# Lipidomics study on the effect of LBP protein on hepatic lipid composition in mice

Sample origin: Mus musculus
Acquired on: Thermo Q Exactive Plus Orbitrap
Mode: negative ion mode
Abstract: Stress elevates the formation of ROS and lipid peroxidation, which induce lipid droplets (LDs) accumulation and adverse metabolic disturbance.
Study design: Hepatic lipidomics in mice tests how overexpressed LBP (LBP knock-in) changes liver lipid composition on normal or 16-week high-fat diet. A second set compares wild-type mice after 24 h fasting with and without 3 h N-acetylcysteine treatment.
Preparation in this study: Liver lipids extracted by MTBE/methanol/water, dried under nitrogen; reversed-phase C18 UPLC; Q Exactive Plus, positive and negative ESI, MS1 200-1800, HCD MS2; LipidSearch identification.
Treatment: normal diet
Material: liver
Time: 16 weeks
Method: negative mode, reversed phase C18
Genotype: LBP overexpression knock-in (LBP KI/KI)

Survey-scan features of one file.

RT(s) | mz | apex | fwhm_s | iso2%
16 | 215.064 | 4.6e4 | 26 | -
16 | 500.844 | 4.4e4 | 14 | -
19 | 301.545 | 4.2e4 | 9 | -
27 | 692.851 | 4.4e4 | 37 | -
31 | 214.992 | 4.6e4 | 28 | -
34 | 786.776 | 4.9e4 | 22 | -
34 | 214.952 | 4.4e4 | 30 | -
38 | 656.821 | 4.5e4 | 47 | -
42 | 232.923 | 6.0e4 | 4 | -
42 | 300.909 | 4.2e4 | 23 | -
47 | 438.871 | 4.4e4 | 48 | -
50 | 507.873 | 4.8e4 | 15 | -
51 | 260.770 | 3.6e5 | 5 | -
51 | 264.765 | 3.1e5 | 5 | -
51 | 294.883 | 1.4e5 | 4 | -
54 | 328.960 | 3.3e5 | 7 | -
55 | 491.930 | 3.5e5 | 6 | -
55 | 425.122 | 3.3e5 | 5 | -
55 | 360.069 | 3.3e5 | 9 | -
55 | 402.892 | 3.1e5 | 4 | -
55 | 530.276 | 2.9e5 | 5 | -
55 | 219.890 | 2.7e5 | 5 | -
56 | 254.980 | 3.9e5 | 6 | -
56 | 275.052 | 3.8e5 | 4 | -
56 | 449.946 | 3.7e5 | 7 | -
56 | 411.106 | 3.5e5 | 5 | -
56 | 507.904 | 2.5e5 | 6 | -
56 | 343.001 | 1.7e5 | 7 | -
57 | 341.004 | 3.9e5 | 11 | -
57 | 301.541 | 3.0e5 | 13 | -
57 | 265.081 | 2.9e5 | 8 | -
57 | 233.065 | 2.2e5 | 7 | -
58 | 313.097 | 3.7e5 | 4 | -
58 | 590.212 | 2.7e5 | 7 | -
58 | 244.057 | 2.2e5 | 12 | -
59 | 214.047 | 4.0e5 | 10 | -
59 | 202.107 | 3.7e5 | 7 | -
59 | 209.065 | 3.5e5 | 10 | -
59 | 341.107 | 3.0e5 | 10 | -
59 | 336.095 | 1.5e5 | 7 | -
61 | 343.941 | 3.7e5 | 6 | -
61 | 315.081 | 3.0e5 | 5 | -
61 | 419.020 | 2.8e5 | 8 | -
61 | 438.924 | 2.8e5 | 5 | -
61 | 313.995 | 2.2e5 | 5 | -
61 | 359.107 | 2.2e5 | 8 | -
61 | 265.045 | 2.2e5 | 4 | -
62 | 294.082 | 3.9e5 | 9 | -
62 | 300.100 | 3.5e5 | 5 | -
62 | 224.997 | 3.1e5 | 9 | -
62 | 216.047 | 2.4e5 | 42 | -
62 | 247.061 | 2.2e5 | 5 | -
62 | 502.980 | 2.1e5 | 5 | -
63 | 359.915 | 3.6e5 | 8 | -
63 | 427.902 | 3.1e5 | 10 | -
63 | 500.841 | 3.1e5 | 19 | -
63 | 595.825 | 2.3e5 | 8 | -
63 | 375.889 | 2.2e5 | 9 | -
63 | 459.850 | 1.8e5 | 11 | -
63 | 253.049 | 1.6e5 | 4 | -
63 | 332.920 | 1.5e5 | 23 | -
63 | 495.889 | 1.5e5 | 8 | -
63 | 445.874 | 9.7e4 | 8 | -
64 | 264.933 | 3.4e5 | 25 | -
64 | 246.037 | 1.4e5 | 20 | -
64 | 763.747 | 1.2e5 | 8 | -
64 | 282.154 | 1.1e5 | 9 | -
64 | 586.942 | 9.3e4 | 11 | -
64 | 299.087 | 7.0e4 | 12 | -
66 | 577.336 | 1.6e5 | 9 | -
66 | 257.138 | 1.6e5 | 11 | -
66 | 475.265 | 1.4e5 | 8 | -
66 | 679.785 | 1.3e5 | 10 | -
66 | 684.390 | 1.2e5 | 7 | -
66 | 212.919 | 1.1e5 | 17 | -
66 | 450.826 | 1.0e5 | 16 | -
66 | 240.971 | 1.0e5 | 23 | -
66 | 602.775 | 1.0e5 | 16 | -
66 | 329.231 | 9.8e4 | 15 | -
66 | 231.026 | 7.7e4 | 14 | -
66 | 518.954 | 7.1e4 | 8 | -
66 | 277.080 | 6.2e4 | 9 | -
67 | 491.239 | 3.2e5 | 11 | -
67 | 533.309 | 2.0e5 | 9 | -
67 | 416.881 | 1.7e5 | 22 | -
67 | 544.868 | 1.3e5 | 18 | -
67 | 652.790 | 1.1e5 | 13 | -
67 | 571.863 | 9.9e4 | 7 | -
67 | 460.906 | 9.6e4 | 9 | -
67 | 728.763 | 8.5e4 | 15 | -
67 | 484.868 | 8.4e4 | 21 | -
67 | 354.839 | 8.0e4 | 15 | -
67 | 502.840 | 7.1e4 | 18 | -
67 | 466.800 | 6.3e4 | 19 | -
67 | 820.711 | 6.3e4 | 14 | -
67 | 613.797 | 5.1e4 | 12 | -
67 | 207.049 | 4.7e4 | 18 | -
69 | 432.854 | 3.2e5 | 23 | -
69 | 448.828 | 3.2e5 | 20 | -
69 | 532.789 | 3.1e5 | 19 | -
